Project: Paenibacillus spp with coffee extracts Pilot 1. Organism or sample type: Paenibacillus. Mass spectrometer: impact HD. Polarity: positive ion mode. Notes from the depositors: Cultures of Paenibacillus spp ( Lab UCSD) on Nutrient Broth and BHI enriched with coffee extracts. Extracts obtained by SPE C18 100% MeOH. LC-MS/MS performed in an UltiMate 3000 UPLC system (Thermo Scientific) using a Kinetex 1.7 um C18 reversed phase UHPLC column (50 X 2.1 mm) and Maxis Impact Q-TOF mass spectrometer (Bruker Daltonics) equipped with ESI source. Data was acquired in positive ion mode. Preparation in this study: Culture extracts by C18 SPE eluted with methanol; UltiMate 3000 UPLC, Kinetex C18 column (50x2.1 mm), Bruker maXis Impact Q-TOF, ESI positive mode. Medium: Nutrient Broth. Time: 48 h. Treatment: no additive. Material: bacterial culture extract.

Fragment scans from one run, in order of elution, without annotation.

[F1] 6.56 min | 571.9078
m/e,Abund [%]
99.0510,8
115.0479,5
157.0995,30
215.1483,5
371.2348,7
429.2736,5
553.3628,100
553.8630,72
554.3630,15

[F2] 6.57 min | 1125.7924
m/e,Abund [%]
1123.7783,1
1125.7914,100

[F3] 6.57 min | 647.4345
m/e,Abund [%]
574.3855,15
574.8860,10
575.3890,4
603.4082,14
603.9094,10
604.4088,5
644.7515,5
645.0876,6
645.4236,3
647.4340,100

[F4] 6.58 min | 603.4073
m/e,Abund [%]
574.3854,6
574.8874,3
575.3913,1
582.3839,1
582.8847,1
600.7244,1
601.0610,1
601.3898,1
603.4072,100

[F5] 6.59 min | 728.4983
m/e,Abund [%]
117.0644,1
574.3853,2
574.8896,1
685.4359,1
698.4683,1
698.9720,2
699.4775,13
699.9797,8
700.4807,3
728.4982,100

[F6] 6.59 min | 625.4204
m/e,Abund [%]
477.9835,3
540.0037,6
558.0157,2
622.0289,66
623.0316,16
625.4205,100

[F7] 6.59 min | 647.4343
m/e,Abund [%]
574.3859,6
574.8859,4
603.4081,32
603.9080,24
604.4108,10
604.9111,3
644.7520,6
645.0872,5
645.4178,3
647.4344,100

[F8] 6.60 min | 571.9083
m/e,Abund [%]
99.0527,10
157.1003,24
429.2813,8
553.3618,100
553.8623,59
554.3611,29
569.3142,8

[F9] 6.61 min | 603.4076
m/e,Abund [%]
157.0998,1
574.3854,1
582.3840,1
582.8862,1
600.7235,1
601.0605,1
603.4073,100

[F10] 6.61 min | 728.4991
m/e,Abund [%]
117.0645,1
175.1119,1
698.4692,1
698.9672,1
699.4772,3
699.9776,2
700.4813,1
728.4988,100

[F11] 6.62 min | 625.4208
m/e,Abund [%]
477.9844,2
540.0032,5
614.3962,2
622.0286,55
623.0312,15
625.4203,100

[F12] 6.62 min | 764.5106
m/e,Abund [%]
699.4749,4
699.9753,3
728.4987,100
729.0005,84
729.5024,34
730.0024,9
762.5112,9
764.5096,94

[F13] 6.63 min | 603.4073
m/e,Abund [%]
582.3825,1
582.8845,1
603.4073,100

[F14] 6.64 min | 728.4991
m/e,Abund [%]
117.0642,1
698.4685,1
699.4787,1
728.4993,100

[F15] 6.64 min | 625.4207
m/e,Abund [%]
477.9845,2
540.0034,8
614.3975,2
622.0282,68
623.0306,15
625.4200,100

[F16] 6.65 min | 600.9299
m/e,Abund [%]
157.0999,46
429.2769,11
582.3838,100
582.8854,68
583.3879,23
597.4061,16
597.9091,33
598.4000,39
598.8987,29
599.3987,14

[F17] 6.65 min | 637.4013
m/e,Abund [%]
603.4069,100
603.9082,81
604.4103,34
604.9113,10

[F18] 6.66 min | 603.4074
m/e,Abund [%]
582.3831,1
582.8859,1
603.4072,100

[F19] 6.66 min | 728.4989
m/e,Abund [%]
698.4698,1
728.4984,100

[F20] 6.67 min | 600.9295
m/e,Abund [%]
99.0516,12
157.0999,41
429.2786,10
582.3841,100
582.8863,65
583.3852,17
597.4062,10
597.9101,18
598.4017,25
598.8957,16

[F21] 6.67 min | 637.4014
m/e,Abund [%]
603.4070,100
603.9090,76
604.4098,32
604.9122,11
633.9337,9
634.4336,4
634.7472,4
635.0826,4

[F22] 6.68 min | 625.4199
m/e,Abund [%]
477.9846,3
540.0046,11
614.3960,4
622.0288,100
623.0316,26
625.4203,64

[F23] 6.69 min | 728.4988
m/e,Abund [%]
117.0644,1
698.4697,1
728.4988,100

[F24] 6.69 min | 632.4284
m/e,Abund [%]
603.4068,17
603.9089,9
604.4096,2
629.4047,1
629.7399,1
630.0752,1
632.4286,100

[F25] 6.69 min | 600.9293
m/e,Abund [%]
157.0997,42
371.2329,10
429.2761,8
582.3845,100
582.8853,70
583.3879,17
597.4056,8
597.9100,9
598.3997,21
598.8961,21

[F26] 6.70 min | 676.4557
m/e,Abund [%]
603.4064,20
603.9086,14
604.4119,6
632.4291,16
632.9302,11
633.4343,4
673.4373,11
673.7744,10
674.1074,6
676.4556,100

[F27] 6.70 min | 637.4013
m/e,Abund [%]
603.4073,100
603.9088,85
604.4100,37
604.9116,11
633.4318,12
633.9333,55
634.4320,21
634.7488,11
635.0839,8
635.4151,6

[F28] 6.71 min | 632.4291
m/e,Abund [%]
157.0991,1
603.4069,5
603.9092,2
604.4094,1
611.4066,1
611.9061,1
629.4083,1
629.7427,1
630.0764,1
632.4291,100

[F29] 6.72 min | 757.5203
m/e,Abund [%]
175.1115,1
720.9852,1
727.4903,2
727.9904,1
728.4988,15
729.0007,11
729.5023,3
730.0011,1
754.4741,1
757.5201,100

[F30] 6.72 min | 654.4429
m/e,Abund [%]
157.0997,1
629.4036,1
629.7401,1
633.4233,1
634.7457,1
635.0872,1
643.4199,1
651.7443,1
654.4421,100

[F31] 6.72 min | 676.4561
m/e,Abund [%]
603.4064,11
603.9070,7
632.4286,40
632.9305,29
633.4322,16
633.9344,4
673.4374,12
673.7727,12
674.1060,9
676.4555,100

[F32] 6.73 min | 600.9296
m/e,Abund [%]
157.1007,39
519.2595,30
576.3774,14
582.3834,100
582.8836,53
583.3857,19
597.7070,13
598.3936,55
598.8976,34
599.3966,25

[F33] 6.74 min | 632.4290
m/e,Abund [%]
157.1003,1
603.4086,1
611.4056,1
611.9072,1
629.4064,1
629.7410,1
632.4287,100

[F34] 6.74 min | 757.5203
m/e,Abund [%]
117.0648,1
175.1118,1
632.4253,1
727.4887,1
727.9930,1
728.4994,5
728.9985,3
729.5019,1
757.5198,100

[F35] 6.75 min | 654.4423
m/e,Abund [%]
157.0993,1
629.4061,1
629.7446,1
630.0757,1
633.4186,1
643.4187,1
643.9211,1
644.4277,1
651.7422,1
654.4418,100

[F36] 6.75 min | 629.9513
m/e,Abund [%]
99.0517,16
157.0997,68
215.1472,20
603.4042,17
611.4048,100
611.9085,76
612.4103,22
626.4271,82
626.9291,99
627.4304,48

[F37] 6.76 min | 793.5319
m/e,Abund [%]
728.4974,5
757.5201,100
758.0217,80
758.5244,36
759.0255,12
790.1915,4
790.5251,6
790.8587,4
791.5328,8
793.5309,69

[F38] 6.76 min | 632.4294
m/e,Abund [%]
157.0999,1
611.4065,1
611.9062,1
629.7421,1
632.4296,100

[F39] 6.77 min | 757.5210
m/e,Abund [%]
632.4292,1
727.4893,1
727.9908,1
728.4968,1
728.9994,1
757.5205,100

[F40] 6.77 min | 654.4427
m/e,Abund [%]
157.1001,1
629.4091,1
629.7437,1
633.4238,1
634.7471,1
643.4193,2
643.9216,1
651.4085,1
651.7501,1
654.4420,100

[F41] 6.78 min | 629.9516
m/e,Abund [%]
99.0509,18
157.1001,65
215.1461,15
429.2757,11
611.4074,100
611.9065,72
612.4084,23
626.4301,49
626.9291,59
627.4298,28

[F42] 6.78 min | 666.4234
m/e,Abund [%]
632.4283,100
632.9304,80
633.4315,37
633.9329,11
662.9537,5

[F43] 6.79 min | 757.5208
m/e,Abund [%]
117.0638,1
727.4912,1
727.9935,1
728.4985,1
757.5208,100

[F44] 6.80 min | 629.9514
m/e,Abund [%]
99.0509,12
157.1000,55
215.1466,14
429.2769,12
611.4050,100
611.9059,65
612.4080,20
626.4286,24
626.9306,34
627.4266,16

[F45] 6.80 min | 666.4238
m/e,Abund [%]
632.4292,100
632.9306,81
633.4328,36
633.9340,11
662.4516,3
662.9547,14
663.4521,7
663.7693,3

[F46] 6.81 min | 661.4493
m/e,Abund [%]
632.4289,33
632.9310,17
633.4324,4
658.7669,2
659.1022,2
659.4348,2
661.4505,100

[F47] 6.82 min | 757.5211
m/e,Abund [%]
727.4906,1
727.9948,1
757.5204,100

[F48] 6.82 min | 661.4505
m/e,Abund [%]
157.0999,1
632.4288,17
632.9308,9
633.4321,2
633.9330,1
658.7654,1
659.1009,1
659.4343,1
661.4507,100

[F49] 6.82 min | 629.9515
m/e,Abund [%]
99.0517,18
157.0996,65
215.1472,13
371.2334,14
429.2786,11
611.4047,100
611.9069,70
612.4073,21
626.4310,15
626.9307,20

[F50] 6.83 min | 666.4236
m/e,Abund [%]
632.4292,100
632.9305,77
633.4320,38
633.9340,13
662.4540,9
662.9549,48
663.4515,19
663.7693,7
663.9571,3
664.1059,5

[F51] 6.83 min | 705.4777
m/e,Abund [%]
632.4290,21
632.9311,17
633.4327,7
661.4496,23
661.9526,16
662.4543,7
662.9557,3
677.4642,3
702.7915,2
705.4780,100

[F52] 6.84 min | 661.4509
m/e,Abund [%]
157.0996,1
632.4300,6
632.9320,3
633.4331,1
640.4258,1
658.7673,1
659.1035,1
661.4512,100

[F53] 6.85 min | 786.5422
m/e,Abund [%]
756.5131,2
757.0146,2
757.5209,22
758.0230,14
758.5258,6
759.0264,1
760.8391,1
761.1760,1
761.5111,1
786.5422,100

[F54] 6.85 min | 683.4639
m/e,Abund [%]
157.1008,1
663.4342,1
663.7713,1
680.4252,1
683.4639,100

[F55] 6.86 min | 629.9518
m/e,Abund [%]
99.0519,23
157.0992,43
429.2776,17
610.4053,24
611.4046,100
611.9067,78
612.4061,21
626.9314,23
627.0667,17
627.3998,20

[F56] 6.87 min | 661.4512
m/e,Abund [%]
157.1000,1
632.4290,1
632.9301,1
640.4282,1
661.4507,100

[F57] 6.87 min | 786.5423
m/e,Abund [%]
117.0638,1
661.4539,1
756.5129,1
757.0148,1
757.5197,7
758.0219,5
758.5228,2
761.1774,1
761.5071,1
786.5416,100

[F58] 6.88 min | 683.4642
m/e,Abund [%]
157.0986,1
663.4393,2
663.7711,2
664.1050,1
672.4384,1
680.4215,1
683.4636,100

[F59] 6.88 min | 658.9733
m/e,Abund [%]
99.0518,18
157.1005,65
634.4122,17
640.4276,75
640.9275,45
641.4307,19
655.4488,90
655.9528,100
656.4532,45
656.9577,16

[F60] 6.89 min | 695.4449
m/e,Abund [%]
661.4504,100
661.9523,79
662.4532,36
662.9558,12
663.4565,3
692.7874,5
693.1213,5
693.4561,4

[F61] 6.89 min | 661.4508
m/e,Abund [%]
157.1000,1
640.4280,1
661.4513,100

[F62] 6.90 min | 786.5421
m/e,Abund [%]
117.0639,1
175.1125,1
661.4500,1
661.9515,1
756.5125,1
757.0151,1
757.5201,2
758.0200,1
761.5073,1
786.5419,100

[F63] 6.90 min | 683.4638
m/e,Abund [%]
157.0997,1
658.7717,1
659.1069,1
663.4394,2
663.7737,2
664.1053,1
672.4398,2
672.9412,1
680.4261,1
683.4641,100

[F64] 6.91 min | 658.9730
m/e,Abund [%]
99.0512,18
157.0999,92
215.1466,25
634.0779,22
640.4271,100
640.9285,69
641.4307,23
655.4487,74
655.9505,98
656.4531,46

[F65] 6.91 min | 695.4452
m/e,Abund [%]
661.4510,100
661.9523,76
662.4539,39
662.9562,13
691.9759,5
693.1248,3

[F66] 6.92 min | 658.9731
m/e,Abund [%]
99.0517,23
157.0996,80
215.1475,23
634.4139,18
640.4263,100
640.9281,74
641.4303,24
655.4498,59
655.9528,80
656.4510,34

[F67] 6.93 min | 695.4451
m/e,Abund [%]
661.4498,100
661.9519,78
662.4531,40
662.9547,13
691.4750,3
691.9751,14
692.4763,5

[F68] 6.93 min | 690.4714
m/e,Abund [%]
661.4507,39
661.9523,21
662.4543,6
662.9537,1
688.1199,2
688.4548,3
688.7892,2
690.4721,100

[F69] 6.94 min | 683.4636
m/e,Abund [%]
99.0500,1
157.0993,4
658.7664,2
659.1000,2
663.4387,4
663.7737,3
672.4393,3
672.9391,2
680.4289,1
683.4634,100

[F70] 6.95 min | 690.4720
m/e,Abund [%]
157.0997,1
661.4506,20
661.9526,10
662.4540,3
662.9538,1
688.1192,2
688.4561,2
688.7894,1
690.4719,100

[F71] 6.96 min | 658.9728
m/e,Abund [%]
99.0521,27
157.1000,90
215.1471,25
634.4202,19
640.4261,100
640.9286,72
641.4291,30
655.4516,41
655.9533,60
656.4481,21

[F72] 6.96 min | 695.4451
m/e,Abund [%]
661.4504,100
661.9523,77
662.4542,40
662.9546,14
663.4532,3
691.4738,11
691.9767,44
692.4775,16
692.9776,4

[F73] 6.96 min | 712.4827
m/e,Abund [%]
661.4456,1
663.7781,1
683.4639,1
688.1233,2
688.4534,1
688.7892,1
709.1034,1
709.4381,2
710.4446,1
712.4836,100

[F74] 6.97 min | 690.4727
m/e,Abund [%]
157.1003,1
661.4512,8
661.9525,5
662.4527,1
688.1196,1
688.4551,1
688.7899,1
690.4725,100

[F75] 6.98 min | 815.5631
m/e,Abund [%]
785.5325,3
786.0335,3
786.5423,31
787.0428,20
787.5453,7
788.0441,1
794.8673,2
795.1959,2
795.5315,1
815.5629,100

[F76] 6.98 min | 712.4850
m/e,Abund [%]
157.0997,1
663.7739,1
683.1204,1
683.4624,1
688.1242,1
688.4572,1
688.7944,1
709.1042,1
709.4380,1
712.4847,100

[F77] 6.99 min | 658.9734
m/e,Abund [%]
99.0503,30
157.0996,96
429.2742,29
634.4184,26
639.0837,27
639.4230,26
640.4249,100
640.9253,68
655.4481,33
655.9514,30

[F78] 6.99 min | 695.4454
m/e,Abund [%]
661.4503,51
661.9526,42
662.4542,21
662.9543,8
690.9724,5
691.4749,24
691.9764,100
692.4773,35
692.9792,9
693.1265,4

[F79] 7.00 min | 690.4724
m/e,Abund [%]
157.0999,1
661.4509,2
661.9529,1
688.1214,1
688.4561,1
688.7901,1
690.4722,100

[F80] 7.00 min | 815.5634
m/e,Abund [%]
690.4706,1
690.9783,1
785.5364,2
786.0367,2
786.5428,13
787.0451,9
787.5453,3
788.0496,1
795.2000,1
815.5637,100

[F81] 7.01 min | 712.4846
m/e,Abund [%]
157.0996,1
682.7856,1
683.1210,1
683.4542,1
688.1204,1
688.4549,1
688.7850,1
701.4587,1
709.4349,1
712.4852,100

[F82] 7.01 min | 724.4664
m/e,Abund [%]
685.4383,4
690.4728,100
690.9735,79
691.4750,38
691.9762,15
692.4783,3
722.1428,3
722.4790,5

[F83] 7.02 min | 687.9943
m/e,Abund [%]
99.0513,18
157.1001,58
215.1471,19
661.4505,18
669.4476,43
669.9510,31
684.4712,86
684.9745,100
685.4396,93
686.4416,56

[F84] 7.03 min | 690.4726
m/e,Abund [%]
157.1003,1
690.4724,100

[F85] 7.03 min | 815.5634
m/e,Abund [%]
175.1124,1
690.4717,1
690.9741,1
691.4787,1
785.5329,1
786.0367,1
786.5413,4
787.0425,3
787.5447,1
815.5626,100

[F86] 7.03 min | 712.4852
m/e,Abund [%]
157.0992,1
668.4385,1
683.1171,1
683.4527,1
688.1165,1
688.4536,1
701.4603,1
701.9678,1
709.4376,1
712.4846,100

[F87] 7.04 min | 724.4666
m/e,Abund [%]
685.4351,3
690.4716,100
690.9736,78
691.4750,40
691.9763,13
692.4777,4
720.9957,6
722.1414,3

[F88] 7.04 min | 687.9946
m/e,Abund [%]
99.0513,20
157.0997,87
215.1462,29
669.4481,57
669.9492,46
670.4528,18
684.4712,75
684.9731,92
685.4385,100
686.4393,53

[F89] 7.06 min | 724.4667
m/e,Abund [%]
690.4716,100
690.9738,83
691.4742,41
691.9766,15
692.4789,4
720.4965,4
720.9974,13
721.4987,5
722.4795,4

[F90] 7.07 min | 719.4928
m/e,Abund [%]
690.4721,50
690.9730,31
691.4758,10
691.9793,2
716.8113,8
717.1459,9
717.4812,6
717.8137,3
719.4936,100

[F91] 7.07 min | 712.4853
m/e,Abund [%]
157.0986,3
682.7815,2
683.1199,1
683.4591,2
688.1209,1
692.7900,1
701.4719,2
701.9604,1
709.7799,2
712.4853,100

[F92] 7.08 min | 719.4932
m/e,Abund [%]
157.0995,1
690.4722,26
690.9742,16
691.4747,5
691.9778,1
716.8123,6
717.1467,7
717.4807,5
717.8129,2
719.4936,100

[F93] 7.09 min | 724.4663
m/e,Abund [%]
690.4720,100
690.9735,80
691.4750,39
691.9775,16
692.4782,4
720.4974,10
720.9982,34
721.5002,12
722.1443,4
722.4821,6

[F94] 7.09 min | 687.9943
m/e,Abund [%]
99.0521,13
157.1001,74
429.2766,13
668.1103,15
669.4485,43
669.9485,29
684.4728,38
684.9749,47
685.4379,100
686.4391,60

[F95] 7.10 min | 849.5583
m/e,Abund [%]
814.5572,8
815.0583,8
815.5633,100
816.0652,87
816.5671,51
817.0693,21
817.5694,6
845.5888,21
846.0883,21
846.5931,7

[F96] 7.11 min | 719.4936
m/e,Abund [%]
157.1000,1
690.4725,13
690.9734,7
691.4754,2
716.8105,5
717.1459,5
717.4805,3
717.8118,2
719.4937,100

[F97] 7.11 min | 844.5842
m/e,Abund [%]
807.5462,2
814.5526,5
815.0563,4
815.5632,48
816.0649,35
816.5677,12
817.0677,4
840.8387,1
844.5845,100

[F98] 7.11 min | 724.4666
m/e,Abund [%]
690.4715,100
690.9728,83
691.4745,42
691.9774,14
720.4962,23
720.9977,87
721.4984,32
722.0013,7
722.1453,8
722.4817,11

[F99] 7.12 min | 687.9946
m/e,Abund [%]
157.1003,37
663.4434,12
663.7753,14
668.1101,12
669.4489,18
669.9522,20
684.4721,16
684.9734,13
685.4374,100
686.4403,51

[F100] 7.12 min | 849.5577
m/e,Abund [%]
814.5576,9
815.0568,7
815.5641,100
816.0657,81
816.5672,46
817.0686,19
817.5695,5
845.5887,34
846.0908,40
846.5920,13
